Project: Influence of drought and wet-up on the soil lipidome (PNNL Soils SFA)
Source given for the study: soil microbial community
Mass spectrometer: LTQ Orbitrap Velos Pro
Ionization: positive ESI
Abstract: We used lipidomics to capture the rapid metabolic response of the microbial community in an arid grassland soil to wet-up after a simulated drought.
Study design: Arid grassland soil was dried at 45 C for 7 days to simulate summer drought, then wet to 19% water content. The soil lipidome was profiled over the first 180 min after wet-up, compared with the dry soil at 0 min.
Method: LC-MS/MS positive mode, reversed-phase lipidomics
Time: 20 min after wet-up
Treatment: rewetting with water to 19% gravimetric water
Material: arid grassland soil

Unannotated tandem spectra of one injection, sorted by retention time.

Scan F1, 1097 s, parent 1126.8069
m/z (Th) | Rel. Int.
:-: | :-:
661.4368 | 100
643.4362 | 49
1108.8478 | 26
675.4514 | 20
657.4175 | 9
592.4011 | 6
625.4505 | 6

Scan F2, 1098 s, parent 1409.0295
m/z (Th) | Rel. Int.
:-: | :-:
1233.1617 | 100
1234.1145 | 93

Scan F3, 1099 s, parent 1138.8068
m/z (Th) | Rel. Int.
:-: | :-:
661.3985 | 100
643.3789 | 51
1120.8345 | 20
625.3760 | 5
675.5331 | 4
592.4094 | 4
973.8535 | 4

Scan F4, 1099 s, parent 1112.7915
m/z (Th) | Rel. Int.
:-: | :-:
661.4373 | 100
643.5308 | 43
1094.8151 | 18
625.4335 | 5
947.8407 | 3

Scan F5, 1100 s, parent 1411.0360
m/z (Th) | Rel. Int.
:-: | :-:
1411.0402 | 100
1234.1783 | 20
1235.1362 | 13
1233.3345 | 4
1236.1326 | 3

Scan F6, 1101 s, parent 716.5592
m/z (Th) | Rel. Int.
:-: | :-:
561.5212 | 100
184.0202 | 55
698.6530 | 41
554.5840 | 22
697.6416 | 11
680.6857 | 5
575.6516 | 5

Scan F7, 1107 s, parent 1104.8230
m/z (Th) | Rel. Int.
:-: | :-:
627.4573 | 100
609.4406 | 43
1086.8898 | 23
591.4413 | 5
558.4057 | 5
973.9418 | 4
645.4504 | 4
628.1787 | 4

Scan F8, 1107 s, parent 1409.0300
m/z (Th) | Rel. Int.
:-: | :-:
1233.0856 | 100
1234.0654 | 88

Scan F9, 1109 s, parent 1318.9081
m/z (Th) | Rel. Int.
:-: | :-:
1300.9783 | 100
395.3490 | 41
1301.9460 | 34
1062.4310 | 30
903.6145 | 28
813.6187 | 27
1287.4762 | 26
902.7704 | 26
1250.8196 | 24
805.9293 | 23
663.5903 | 21
741.9410 | 21
455.4549 | 20
897.7632 | 19
1024.1398 | 18
1040.8699 | 18
973.6539 | 18
803.9517 | 16
1266.2772 | 16
807.8832 | 16
875.6859 | 16
937.5718 | 16

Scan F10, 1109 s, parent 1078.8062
m/z (Th) | Rel. Int.
:-: | :-:
627.4198 | 100
609.4025 | 39
1060.8488 | 25
947.7434 | 7
558.3859 | 4

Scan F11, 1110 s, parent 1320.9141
m/z (Th) | Rel. Int.
:-: | :-:
1303.0049 | 100
1289.0834 | 35
999.9963 | 34
1066.2351 | 28
1138.6653 | 27
1077.7878 | 25
783.3427 | 21
897.5005 | 21
1252.4429 | 20
1145.8372 | 20
712.8066 | 20
787.8416 | 20
1011.7834 | 19
1259.1007 | 19
1071.8481 | 19
1244.2737 | 19
1108.6687 | 19
820.2582 | 17
873.7576 | 17
711.3778 | 17
728.6390 | 17
558.4837 | 17

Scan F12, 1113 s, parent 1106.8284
m/z (Th) | Rel. Int.
:-: | :-:
628.4807 | 100
629.4367 | 70
627.4327 | 58
1088.8970 | 52
610.5249 | 48
611.5169 | 26
609.4196 | 24
975.7430 | 9
592.3562 | 5
593.4367 | 4
560.5438 | 4
591.5453 | 4
646.5186 | 4
1070.8790 | 3
558.5252 | 3
559.5057 | 3

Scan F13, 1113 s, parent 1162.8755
m/z (Th) | Rel. Int.
:-: | :-:
609.3946 | 100
547.4467 | 40
627.4014 | 34
591.3819 | 26
496.3098 | 19
660.5312 | 16
409.2736 | 16
581.4085 | 12
397.2328 | 12
450.4255 | 12
180.8810 | 11
478.4243 | 11
427.2897 | 11
674.8002 | 11
1101.3411 | 11
986.0944 | 11
914.3459 | 10
1120.5020 | 10
139.8382 | 10
807.2437 | 10
905.4284 | 10
442.3604 | 10

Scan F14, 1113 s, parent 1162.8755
m/z (Th) | Rel. Int.
:-: | :-:
1104.8687 | 100
627.4182 | 28
1104.2301 | 11
609.3760 | 4

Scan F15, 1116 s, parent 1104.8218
m/z (Th) | Rel. Int.
:-: | :-:
627.4213 | 100
609.4012 | 49
1086.8459 | 23
1104.8169 | 23
591.4228 | 5
973.7107 | 4
558.3559 | 3
645.4727 | 3

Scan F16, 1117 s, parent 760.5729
m/z (Th) | Rel. Int.
:-: | :-:
183.9803 | 100
742.6259 | 30
184.9641 | 29
702.6992 | 12
185.9755 | 9
741.8129 | 5
684.6766 | 5
724.7142 | 4
619.5166 | 3

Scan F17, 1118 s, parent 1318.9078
m/z (Th) | Rel. Int.
:-: | :-:
1300.9202 | 100
877.9056 | 48
874.7999 | 42
1011.8608 | 38
438.4166 | 31
535.5496 | 29
1300.2417 | 29
880.5239 | 27
1287.2107 | 27
475.2922 | 26
777.6527 | 25
427.1877 | 25
1301.9106 | 25
739.4458 | 24
737.6912 | 24
1203.1051 | 21
1254.9741 | 21
871.7057 | 21
727.2885 | 21
1068.9370 | 19
973.9681 | 19
1039.8763 | 18

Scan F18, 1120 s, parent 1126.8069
m/z (Th) | Rel. Int.
:-: | :-:
661.3842 | 100
643.3840 | 47
1108.8428 | 20
1126.8174 | 20
625.3972 | 5
592.3404 | 4
961.8198 | 3

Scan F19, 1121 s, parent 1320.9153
m/z (Th) | Rel. Int.
:-: | :-:
1302.8816 | 100
1303.8380 | 22
1236.6125 | 19
1285.1949 | 17
1158.7308 | 14
1284.2083 | 12
898.6835 | 10
1272.8488 | 9
1042.5662 | 9
1268.1537 | 9
1163.1085 | 8
1182.2157 | 8
1263.1527 | 8
913.8838 | 8
569.4520 | 8
864.7047 | 8
330.4016 | 7
999.9038 | 7
646.1820 | 7
587.5311 | 6
1041.7714 | 6
1061.8673 | 6

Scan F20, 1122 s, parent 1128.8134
m/z (Th) | Rel. Int.
:-: | :-:
662.4628 | 100
663.5153 | 70
644.4998 | 53
1110.8496 | 50
661.4557 | 39
645.4713 | 33
643.4843 | 26
626.4633 | 7
593.4608 | 6
676.4772 | 6
627.5440 | 5
963.8452 | 5
677.5493 | 5
625.4990 | 4
675.4500 | 3

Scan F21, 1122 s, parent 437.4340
m/z (Th) | Rel. Int.
:-: | :-:
437.4388 | 100
419.4310 | 45
401.4219 | 19
123.0394 | 3
137.1261 | 2
305.2356 | 2
391.3913 | 1

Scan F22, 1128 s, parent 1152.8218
m/z (Th) | Rel. Int.
:-: | :-:
675.4599 | 100
657.4351 | 49
661.4413 | 33
1134.9257 | 30
643.4017 | 17
639.4619 | 6
606.4449 | 4
987.7421 | 3

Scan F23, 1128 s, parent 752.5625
m/z (Th) | Rel. Int.
:-: | :-:
184.0729 | 100
104.1065 | 38
752.5701 | 31
466.3279 | 7
166.0623 | 5
514.3267 | 4

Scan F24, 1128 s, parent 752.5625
m/z (Th) | Rel. Int.
:-: | :-:
734.6644 | 100
611.5537 | 66
183.9764 | 41
466.3380 | 19
733.6719 | 15
735.5946 | 13
694.5789 | 13
716.6353 | 12
448.3152 | 11
639.6145 | 10
572.5297 | 10
514.3312 | 7
638.5759 | 7
526.3481 | 6
720.6080 | 5
496.2839 | 5
692.5809 | 5
590.4156 | 4

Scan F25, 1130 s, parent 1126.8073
m/z (Th) | Rel. Int.
:-: | :-:
661.4104 | 100
643.3978 | 59
675.4198 | 36
1108.8353 | 35
657.4153 | 22
625.3317 | 8
961.7951 | 5
943.7836 | 4

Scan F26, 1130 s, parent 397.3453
m/z (Th) | Rel. Int.
:-: | :-:
261.2352 | 100
379.3886 | 30
163.1208 | 22
177.1339 | 14
339.3430 | 11
161.0540 | 9
191.1840 | 8
271.1822 | 7
175.1397 | 7
149.1680 | 6
205.1606 | 5
257.2327 | 5
243.1962 | 5
135.1145 | 5
315.3549 | 4
189.2242 | 4
121.0704 | 4
253.2146 | 4
275.2586 | 4
217.2148 | 4
109.1242 | 4
313.3455 | 3

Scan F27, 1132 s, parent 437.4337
m/z (Th) | Rel. Int.
:-: | :-:
437.4388 | 100
419.3736 | 38
401.4258 | 13
123.0526 | 4
420.3246 | 3
109.0518 | 2
97.1017 | 2
137.1249 | 2
377.3310 | 2
309.3423 | 2
275.1510 | 1
323.2793 | 1
391.4273 | 1
353.2521 | 1
381.3374 | 1
111.1501 | 1
249.2712 | 1
205.1353 | 1
345.4074 | 1
317.3488 | 1

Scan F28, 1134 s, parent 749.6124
m/z (Th) | Rel. Int.
:-: | :-:
636.5226 | 100
731.6326 | 16
618.5368 | 15
245.1421 | 9
505.4259 | 8
358.2206 | 5
721.5689 | 4
608.3889 | 3

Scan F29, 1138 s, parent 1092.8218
m/z (Th) | Rel. Int.
:-: | :-:
627.4496 | 100
609.4478 | 48
1074.9072 | 23
641.5493 | 8
961.8126 | 6
591.4432 | 6
558.3934 | 5
623.5295 | 4
943.8540 | 4
645.5433 | 3

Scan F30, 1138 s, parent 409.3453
m/z (Th) | Rel. Int.
:-: | :-:
391.3872 | 100
273.2280 | 71
271.1805 | 65
325.2238 | 48
189.0725 | 45
269.1451 | 37
351.3539 | 31
311.2022 | 26
133.0563 | 24
203.1291 | 20
217.1567 | 18
175.0788 | 16
253.1696 | 14
173.0582 | 14
285.2030 | 12
373.4346 | 12
297.1768 | 10
161.0858 | 10
227.2177 | 10
163.0643 | 10
353.3260 | 10
191.1585 | 10

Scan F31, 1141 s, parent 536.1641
m/z (Th) | Rel. Int.
:-: | :-:
281.0507 | 100
415.0363 | 41
299.0614 | 39
149.0448 | 28
147.0656 | 23
341.0178 | 16
326.9656 | 15
221.0844 | 13
223.0635 | 9
344.9761 | 9
359.0280 | 6

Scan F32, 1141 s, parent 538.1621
m/z (Th) | Rel. Int.
:-: | :-:
283.0478 | 100
281.0505 | 85
417.0341 | 74
149.0446 | 43
282.0510 | 41
301.0583 | 38
147.0654 | 36
299.0610 | 31
343.0150 | 21
328.9626 | 20
300.0617 | 15
221.0840 | 13
416.0362 | 12
151.0413 | 12
346.9731 | 12
149.0619 | 11
415.0354 | 9
223.0669 | 9
341.0169 | 9
326.9644 | 8
361.0254 | 7
342.0175 | 6

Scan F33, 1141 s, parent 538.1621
m/z (Th) | Rel. Int.
:-: | :-:
521.1447 | 100
505.1540 | 45
520.2646 | 16
283.0284 | 12
281.0463 | 10
282.0354 | 5
504.1568 | 5

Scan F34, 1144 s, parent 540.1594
m/z (Th) | Rel. Int.
:-: | :-:
283.0476 | 100
419.0314 | 61
285.0448 | 43
301.0579 | 37
284.0482 | 36
149.0445 | 34
282.0507 | 31
281.0504 | 30
147.0652 | 25
151.0411 | 25
417.0336 | 23
418.0336 | 19
149.0620 | 19
303.0555 | 14
343.0144 | 14
345.0126 | 14
302.0588 | 12
223.0800 | 12
328.9622 | 11
330.9587 | 10
300.0613 | 10
299.0609 | 10

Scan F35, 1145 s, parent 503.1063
m/z (Th) | Rel. Int.
:-: | :-:
281.0502 | 100
149.0445 | 69
147.0652 | 54
415.0355 | 43
299.0608 | 37
326.9648 | 35
221.0839 | 26
341.0165 | 24
344.9754 | 23
359.0278 | 10
239.0945 | 4
167.0548 | 3

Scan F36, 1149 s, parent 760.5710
m/z (Th) | Rel. Int.
:-: | :-:
183.9917 | 100
184.9862 | 27
498.4180 | 22
500.4034 | 17
496.3302 | 16
185.9826 | 10
480.4722 | 9
482.4229 | 7
742.6983 | 6
478.3700 | 6

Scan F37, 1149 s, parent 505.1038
m/z (Th) | Rel. Int.
:-: | :-:
149.0443 | 100
283.0475 | 98
281.0499 | 85
147.0652 | 84
417.0335 | 73
328.9620 | 43
282.0503 | 35
301.0572 | 33
346.9733 | 32
151.0410 | 30
343.0142 | 28
221.0838 | 28
149.0613 | 22
299.0598 | 21
327.9658 | 15
415.0290 | 15
326.9646 | 15
300.0626 | 13
150.0430 | 13
361.0261 | 13
223.0805 | 12
345.9726 | 11

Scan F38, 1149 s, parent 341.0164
m/z (Th) | Rel. Int.
:-: | :-:
325.0281 | 100
325.9412 | 77
323.3208 | 36
285.1927 | 20
123.1190 | 4
265.1668 | 4
300.0546 | 3
207.0935 | 3
313.3665 | 3
281.2429 | 3

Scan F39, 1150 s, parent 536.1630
m/z (Th) | Rel. Int.
:-: | :-:
281.0504 | 100
415.0357 | 41
299.0611 | 39
149.0446 | 29
147.0654 | 23
341.0172 | 16
326.9652 | 15
221.0840 | 13
223.0631 | 9
344.9757 | 9
359.0276 | 6

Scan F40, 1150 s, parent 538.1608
m/z (Th) | Rel. Int.
:-: | :-:
283.0475 | 100
281.0504 | 89
417.0337 | 70
149.0445 | 44
282.0508 | 39
301.0581 | 38
147.0653 | 37
299.0608 | 33
343.0147 | 21
328.9624 | 19
300.0616 | 15
221.0838 | 15
151.0411 | 14
346.9735 | 12
416.0359 | 11
223.0666 | 11
415.0348 | 10
341.0164 | 8
361.0257 | 8
326.9643 | 8
149.0616 | 8
327.9661 | 7

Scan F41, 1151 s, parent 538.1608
m/z (Th) | Rel. Int.
:-: | :-:
521.0546 | 100
505.0571 | 42
282.9878 | 11
280.9851 | 9
281.9866 | 4

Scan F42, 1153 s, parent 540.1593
m/z (Th) | Rel. Int.
:-: | :-:
283.0474 | 100
419.0304 | 52
285.0444 | 39
301.0580 | 35
149.0444 | 33
284.0481 | 31
282.0504 | 28
281.0502 | 26
147.0652 | 25
151.0412 | 21
149.0619 | 21
417.0334 | 20
418.0324 | 17
303.0555 | 16
343.0146 | 14
328.9619 | 12
223.0790 | 12
302.0583 | 12
299.0600 | 11
330.9585 | 11
345.0124 | 10
150.0434 | 9

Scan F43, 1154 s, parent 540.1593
m/z (Th) | Rel. Int.
:-: | :-:
523.0294 | 100
506.9977 | 37
282.9572 | 10
285.0403 | 4
283.9626 | 4

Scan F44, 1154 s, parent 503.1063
m/z (Th) | Rel. Int.
:-: | :-:
281.0504 | 100
149.0445 | 69
147.0653 | 55
415.0356 | 44
299.0610 | 38
326.9650 | 37
221.0839 | 29
341.0169 | 25
344.9758 | 23
359.0274 | 10
167.0547 | 4
239.0944 | 4

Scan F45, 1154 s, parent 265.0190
m/z (Th) | Rel. Int.
:-: | :-:
247.1776 | 100
95.1110 | 18
111.0356 | 16
206.9764 | 8
221.8605 | 6
149.1620 | 5
219.1198 | 5

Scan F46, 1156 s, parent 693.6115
m/z (Th) | Rel. Int.
:-: | :-:
693.6125 | 100
352.2838 | 31
184.0729 | 19
411.3568 | 7
116.0701 | 6
380.3151 | 4
366.2994 | 3
185.0765 | 2
370.2943 | 2
353.2867 | 2
237.2205 | 1

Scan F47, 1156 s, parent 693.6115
m/z (Th) | Rel. Int.
:-: | :-:
352.3162 | 100
184.0369 | 22
411.4122 | 21
380.3543 | 15
675.6926 | 11
366.3301 | 11
353.3244 | 8
370.3112 | 6
538.5876 | 6
634.6354 | 5
674.6695 | 4

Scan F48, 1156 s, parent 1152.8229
m/z (Th) | Rel. Int.
:-: | :-:
661.4578 | 100
643.4172 | 47
1134.9319 | 27
675.4371 | 20
657.5279 | 10
625.5020 | 7
592.4673 | 6
987.8144 | 3

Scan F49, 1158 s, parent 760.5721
m/z (Th) | Rel. Int.
:-: | :-:
184.0729 | 100
185.0766 | 24
186.0772 | 9
129.1019 | 7
500.3942 | 5
536.3712 | 5
496.3622 | 4
393.3464 | 4

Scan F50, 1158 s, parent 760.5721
m/z (Th) | Rel. Int.
:-: | :-:
183.9975 | 100
536.3882 | 61
635.7244 | 38
500.4003 | 26
184.9876 | 25
742.6519 | 24
393.3084 | 19
496.3379 | 16
518.3990 | 15
186.0061 | 11
498.4644 | 9
411.4469 | 8
478.3846 | 8
482.4648 | 8
702.7471 | 8
480.4561 | 5
741.6354 | 4
635.0749 | 4

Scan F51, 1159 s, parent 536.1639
m/z (Th) | Rel. Int.
:-: | :-:
281.0504 | 100
415.0357 | 39
299.0611 | 38
149.0446 | 28
147.0654 | 23
341.0172 | 16
326.9652 | 14
221.0840 | 12
344.9757 | 8
223.0632 | 8
359.0279 | 6
263.2556 | 3

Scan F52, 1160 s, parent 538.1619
m/z (Th) | Rel. Int.
:-: | :-:
283.0475 | 100
281.0502 | 90
417.0336 | 69
149.0444 | 43
301.0583 | 39
282.0508 | 36
147.0653 | 35
299.0609 | 32
343.0145 | 19
328.9621 | 18
221.0838 | 15
300.0610 | 15
151.0411 | 14
223.0648 | 12
416.0367 | 12
346.9731 | 11
149.0616 | 9
361.0255 | 9
326.9646 | 8
415.0369 | 7
341.0156 | 7
150.0434 | 6

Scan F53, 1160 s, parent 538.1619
m/z (Th) | Rel. Int.
:-: | :-:
521.0604 | 100
505.1404 | 40
282.9995 | 11
280.9778 | 9
281.9755 | 3

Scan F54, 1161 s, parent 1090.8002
m/z (Th) | Rel. Int.
:-: | :-:
1090.9227 | 100
1090.1569 | 37

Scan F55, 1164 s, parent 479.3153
m/z (Th) | Rel. Int.
:-: | :-:
461.4736 | 100
447.5061 | 38
460.4817 | 10
462.5340 | 9
465.5125 | 8
423.2903 | 6
408.4795 | 6
409.3063 | 5
444.6699 | 4
419.4939 | 3

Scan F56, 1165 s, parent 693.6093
m/z (Th) | Rel. Int.
:-: | :-:
693.6126 | 100
350.2680 | 29
351.2713 | 11
116.0702 | 11
352.2838 | 10
366.2995 | 9
184.0730 | 8
380.3152 | 8
409.3417 | 7
353.2872 | 3
367.3026 | 3
381.3186 | 3
410.3448 | 3
185.0764 | 2
411.3573 | 2
425.3723 | 2
368.2789 | 2
439.3891 | 2
235.2048 | 1
186.0775 | 1
412.3606 | 1

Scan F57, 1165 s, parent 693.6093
m/z (Th) | Rel. Int.
:-: | :-:
350.3896 | 100
366.3954 | 36
380.4065 | 34
352.3728 | 31
409.4677 | 22
351.3694 | 19
676.8198 | 16
634.6392 | 9
425.5148 | 8
367.3953 | 8
381.4020 | 7
353.3757 | 7
411.4318 | 7
184.0977 | 7
439.5201 | 6
368.4450 | 6
410.4301 | 6
675.9059 | 5

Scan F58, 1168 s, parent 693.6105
m/z (Th) | Rel. Int.
:-: | :-:
693.6129 | 100
350.2681 | 20
184.0730 | 20
409.3418 | 5
116.0702 | 4
380.3154 | 4
366.2997 | 3
185.0766 | 3
352.2840 | 2
368.2791 | 1
351.2711 | 1
152.0564 | 1
425.3737 | 1
439.3880 | 1
235.2052 | 1

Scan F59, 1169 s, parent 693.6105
m/z (Th) | Rel. Int.
:-: | :-:
350.3017 | 100
184.0540 | 35
380.3510 | 25
409.3606 | 21
366.3261 | 18
538.5756 | 13
675.6993 | 12
352.3289 | 11
351.2905 | 10
674.7677 | 8
634.7457 | 7
552.6216 | 6
368.3351 | 6
185.0292 | 5
439.4222 | 5
425.4596 | 4
381.4300 | 4

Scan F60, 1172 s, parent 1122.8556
m/z (Th) | Rel. Int.
:-: | :-:
719.7629 | 100
751.7114 | 65
783.6689 | 45
1104.9264 | 37
687.6459 | 28
669.7571 | 15
637.6424 | 9
558.4180 | 8
701.7922 | 7
784.5533 | 6
733.6887 | 5
540.5143 | 4
765.7305 | 4
1087.0350 | 4
556.5272 | 4
483.2834 | 3
630.5329 | 3

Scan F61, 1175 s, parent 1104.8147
m/z (Th) | Rel. Int.
:-: | :-:
1086.8557 | 100

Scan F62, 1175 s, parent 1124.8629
m/z (Th) | Rel. Int.
:-: | :-:
1088.8876 | 100
1106.8064 | 78
721.6595 | 67
720.7188 | 65
785.8500 | 49
753.7977 | 49
689.7990 | 38
752.7258 | 27
719.8876 | 26
670.8449 | 18
784.5274 | 17
688.7096 | 17
687.7946 | 13
1092.8511 | 11
751.7755 | 11
767.7648 | 10
783.5917 | 10
671.7377 | 9
669.6396 | 9
1107.7480 | 9
734.7730 | 9
756.7225 | 8

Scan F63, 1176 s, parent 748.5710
m/z (Th) | Rel. Int.
:-: | :-:
184.0730 | 100
185.0766 | 25
186.0773 | 11
706.6520 | 5
